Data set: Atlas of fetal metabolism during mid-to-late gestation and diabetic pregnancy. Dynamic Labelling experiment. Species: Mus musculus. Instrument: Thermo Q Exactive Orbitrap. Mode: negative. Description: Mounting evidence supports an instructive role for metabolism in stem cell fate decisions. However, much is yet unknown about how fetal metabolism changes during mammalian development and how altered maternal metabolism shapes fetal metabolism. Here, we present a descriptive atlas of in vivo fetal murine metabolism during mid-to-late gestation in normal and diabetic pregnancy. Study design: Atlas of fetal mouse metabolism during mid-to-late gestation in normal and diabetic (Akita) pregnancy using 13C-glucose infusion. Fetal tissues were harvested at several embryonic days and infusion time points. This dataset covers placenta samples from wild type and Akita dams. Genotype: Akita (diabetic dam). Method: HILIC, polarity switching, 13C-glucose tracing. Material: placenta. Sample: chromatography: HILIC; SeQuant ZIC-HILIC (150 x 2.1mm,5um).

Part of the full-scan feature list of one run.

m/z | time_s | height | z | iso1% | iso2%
209.0894 | 830 | 2.3e4 | - | - | -
440.8586 | 830 | 1.5e4 | - | - | -
262.9186 | 830 | 1.2e4 | - | - | -
258.9024 | 830 | 1.1e4 | - | - | -
142.0859 | 830 | 1.1e4 | - | - | -
246.0563 | 833 | 1.6e4 | - | - | -
417.1784 | 833 | 1.1e4 | - | - | -
172.0504 | 833 | 1.1e4 | - | - | -
304.8998 | 833 | 9.2e3 | - | - | -
198.9530 | 837 | 5.8e4 | - | - | -
359.8902 | 837 | 1.1e4 | - | - | -
254.9058 | 837 | 1.0e4 | - | - | -
154.9394 | 837 | 1.0e4 | - | - | -
153.0907 | 840 | 1.1e4 | - | - | -
135.0298 | 840 | 1.1e4 | - | - | -
215.0554 | 840 | 9.8e3 | - | - | -
135.9437 | 843 | 8.9e4 | - | - | -
122.0345 | 843 | 6.9e4 | - | - | -
137.9391 | 843 | 3.4e4 | - | - | -
134.8932 | 847 | 1.4e4 | - | - | -
139.0387 | 847 | 8.1e3 | - | - | -
168.0572 | 850 | 1.0e4 | - | - | -
286.9241 | 854 | 1.1e4 | - | - | -
498.7992 | 854 | 1.1e4 | - | - | -
230.9851 | 854 | 8.6e3 | - | - | -
208.9335 | 857 | 7.5e4 | - | - | -
286.9111 | 857 | 4.3e4 | - | - | -
210.9305 | 857 | 3.3e4 | - | - | -
258.9202 | 860 | 7.4e4 | - | - | -
201.0870 | 860 | 1.7e4 | - | - | -
350.8594 | 860 | 1.6e4 | - | - | -
135.0802 | 860 | 9.8e3 | - | - | -
244.1655 | 863 | 3.4e4 | - | - | -
288.9081 | 863 | 2.1e4 | - | - | -
128.0703 | 863 | 1.1e4 | - | - | -
196.9276 | 863 | 9.9e3 | - | - | -
139.0750 | 867 | 8.7e3 | - | - | -
192.0739 | 870 | 2.4e4 | - | - | -
274.9241 | 870 | 1.2e4 | - | - | -
271.2271 | 870 | 9.8e3 | - | - | -
329.8950 | 870 | 8.4e3 | - | - | -
209.1008 | 873 | 6.2e4 | - | - | -
170.0920 | 873 | 2.2e4 | - | - | -
249.0936 | 873 | 1.9e4 | - | - | -
315.0650 | 873 | 1.9e4 | - | - | -
264.1597 | 873 | 1.3e4 | - | - | -
305.2145 | 873 | 8.2e3 | - | - | -
140.9849 | 876 | 1.0e4 | - | - | -
158.0710 | 876 | 9.4e3 | - | - | -
147.0550 | 876 | 9.4e3 | - | - | -
154.0496 | 876 | 9.0e3 | - | - | -
159.1013 | 876 | 8.8e3 | - | - | -
536.7838 | 876 | 8.4e3 | - | - | -
228.2039 | 876 | 7.7e3 | - | - | -
293.8902 | 880 | 1.6e4 | - | - | -
174.0770 | 880 | 9.9e3 | - | - | -
361.0030 | 880 | 9.4e3 | - | - | -
292.8906 | 883 | 7.4e4 | - | - | -
393.9552 | 883 | 1.0e4 | - | - | -
120.0441 | 883 | 9.8e3 | - | - | -
167.0525 | 886 | 1.3e4 | - | - | -
299.9123 | 886 | 1.1e4 | - | - | -
172.9501 | 886 | 1.0e4 | - | - | -
275.9343 | 886 | 9.2e3 | - | - | -
158.0458 | 886 | 8.7e3 | - | - | -
117.0655 | 886 | 8.5e3 | - | - | -
159.0297 | 889 | 1.1e4 | - | - | -
498.8297 | 889 | 1.1e4 | - | - | -
335.9005 | 889 | 1.1e4 | - | - | -
279.9057 | 893 | 1.7e4 | - | - | -
542.7904 | 893 | 1.5e4 | - | - | -
161.0818 | 893 | 1.2e4 | - | - | -
239.0586 | 893 | 1.1e4 | - | - | -
140.0339 | 893 | 9.8e3 | - | - | -
142.0496 | 893 | 9.6e3 | - | - | -
382.8640 | 893 | 8.5e3 | - | - | -
168.0806 | 893 | 8.2e3 | - | - | -
172.9278 | 893 | 8.1e3 | - | - | -
483.9453 | 896 | 1.2e4 | - | - | -
262.1441 | 896 | 1.1e4 | - | - | -
121.0645 | 896 | 9.1e3 | - | - | -
260.1284 | 899 | 1.2e4 | - | - | -
438.8639 | 899 | 1.0e4 | - | - | -
258.9026 | 899 | 9.8e3 | - | - | -
196.0614 | 906 | 1.0e4 | - | - | -
253.9052 | 906 | 9.7e3 | - | - | -
340.8673 | 906 | 9.1e3 | - | - | -
132.0288 | 906 | 8.6e3 | - | - | -
520.8081 | 912 | 1.9e4 | - | - | -
436.8685 | 912 | 9.7e3 | - | - | -
399.8388 | 916 | 9.0e3 | - | - | -
109.9407 | 916 | 8.1e3 | - | - | -
126.0182 | 919 | 1.0e4 | - | - | -
536.7832 | 919 | 9.8e3 | - | - | -
115.0288 | 919 | 9.4e3 | - | - | -
135.9437 | 922 | 5.8e4 | - | - | -
142.0859 | 926 | 1.0e4 | - | - | -
438.8235 | 926 | 9.9e3 | - | - | -
359.8908 | 926 | 9.1e3 | - | - | -
313.9300 | 929 | 1.4e4 | - | - | -
176.0817 | 929 | 1.0e4 | - | - | -
122.0345 | 933 | 7.9e4 | - | - | -
90.0084 | 933 | 1.2e4 | - | - | -
454.8362 | 936 | 1.8e4 | - | - | -
540.7986 | 936 | 1.1e4 | - | - | -
139.9741 | 936 | 1.0e4 | - | - | -
476.8176 | 940 | 3.3e4 | - | - | -
141.0543 | 940 | 1.2e4 | - | - | -
174.9456 | 940 | 8.9e3 | - | - | -
139.0751 | 940 | 8.3e3 | - | - | -
417.1781 | 943 | 8.1e3 | - | - | -
94.9827 | 947 | 2.0e4 | - | - | -
498.7992 | 947 | 1.6e4 | - | - | -
385.8595 | 950 | 1.6e4 | - | - | -
153.0655 | 953 | 9.6e3 | - | - | -
248.0788 | 953 | 9.0e3 | - | - | -
342.8718 | 957 | 1.1e4 | - | - | -
227.1642 | 957 | 9.2e3 | - | - | -
101.0342 | 957 | 8.4e3 | - | - | -
123.9007 | 960 | 1.3e4 | - | - | -
354.9202 | 960 | 1.3e4 | - | - | -
213.1484 | 960 | 1.1e4 | - | - | -
172.0503 | 960 | 1.1e4 | - | - | -
154.0495 | 963 | 1.0e4 | - | - | -
536.7829 | 967 | 1.2e4 | - | - | -
121.0645 | 967 | 9.6e3 | - | - | -
210.9304 | 970 | 3.6e4 | - | - | -
288.9082 | 970 | 2.0e4 | - | - | -
482.8236 | 970 | 1.4e4 | - | - | -
182.9873 | 970 | 1.2e4 | - | - | -
112.0026 | 970 | 8.3e3 | - | - | -
145.0856 | 970 | 7.8e3 | - | - | -
117.0655 | 973 | 9.6e3 | - | - | -
208.9334 | 977 | 8.2e4 | - | - | -
286.9111 | 977 | 4.4e4 | - | - | -
209.9330 | 977 | 9.4e3 | - | - | -
262.1440 | 980 | 1.2e4 | - | - | -
109.9406 | 983 | 9.3e3 | - | - | -
377.8407 | 987 | 1.1e4 | - | - | -
167.0448 | 987 | 8.3e3 | - | - | -
94.9824 | 990 | 2.3e4 | - | - | -
140.0339 | 990 | 9.8e3 | - | - | -
381.2019 | 990 | 9.1e3 | - | - | -
398.8396 | 993 | 1.2e4 | - | - | -
458.8509 | 993 | 1.2e4 | - | - | -
260.1284 | 993 | 9.7e3 | - | - | -
147.0549 | 996 | 1.3e4 | - | - | -
157.0605 | 996 | 9.2e3 | - | - | -
146.0444 | 1000 | 1.8e4 | - | - | -
377.8584 | 1000 | 1.7e4 | - | - | -
132.0288 | 1000 | 1.2e4 | - | - | -
382.8641 | 1000 | 1.2e4 | - | - | -
176.8939 | 1000 | 9.2e3 | - | - | -
415.8436 | 1003 | 2.0e4 | - | - | -
492.7919 | 1003 | 1.4e4 | - | - | -
71.0124 | 1003 | 1.0e4 | - | - | -
438.8232 | 1003 | 9.7e3 | - | - | -
436.8254 | 1006 | 6.2e4 | - | - | -
297.9162 | 1006 | 1.1e4 | - | - | -
199.0058 | 1010 | 2.4e4 | - | - | -
135.0379 | 1010 | 9.4e3 | - | - | -
486.8753 | 1013 | 1.3e4 | - | - | -
447.9947 | 1016 | 1.2e4 | - | - | -
123.0438 | 1016 | 1.1e4 | - | - | -
458.8057 | 1016 | 9.8e3 | - | - | -
518.8167 | 1020 | 1.7e4 | - | - | -
94.0076 | 1020 | 9.7e3 | - | - | -
120.0441 | 1020 | 8.2e3 | - | - | -
414.8437 | 1023 | 8.8e4 | - | - | -
452.7994 | 1023 | 1.5e4 | - | - | -
343.0623 | 1023 | 1.5e4 | - | - | -
396.8334 | 1023 | 1.4e4 | - | - | -
397.8369 | 1023 | 1.4e4 | - | - | -
142.0859 | 1023 | 1.1e4 | - | - | -
140.9849 | 1023 | 1.0e4 | - | - | -
139.0750 | 1023 | 9.5e3 | - | - | -
94.9766 | 1026 | 2.4e4 | - | - | -
418.8584 | 1030 | 1.0e4 | - | - | -
338.8632 | 1033 | 1.3e4 | - | - | -
79.0287 | 1033 | 1.3e4 | - | - | -
172.9913 | 1033 | 1.2e4 | - | - | -
163.0499 | 1033 | 1.0e4 | - | - | -
156.9069 | 1036 | 3.1e4 | - | - | -
88.9866 | 1036 | 1.0e4 | - | - | -
230.1036 | 1036 | 1.0e4 | - | - | -
166.9561 | 1036 | 9.7e3 | - | - | -
117.0543 | 1040 | 1.3e4 | - | - | -
97.0281 | 1043 | 1.1e4 | - | - | -
72.9917 | 1043 | 1.1e4 | - | - | -
169.0506 | 1043 | 1.1e4 | - | - | -
244.0830 | 1043 | 1.0e4 | - | - | -
166.0457 | 1043 | 9.9e3 | - | - | -
116.0784 | 1046 | 9.6e3 | - | - | -
124.0059 | 1049 | 1.4e5 | - | - | -
398.8394 | 1049 | 1.2e4 | - | - | -
288.0694 | 1049 | 1.0e4 | - | - | -
160.0615 | 1053 | 1.0e4 | - | - | -
109.9406 | 1056 | 1.2e4 | - | - | -
182.9873 | 1056 | 1.1e4 | - | - | -
281.1497 | 1056 | 9.9e3 | - | - | -
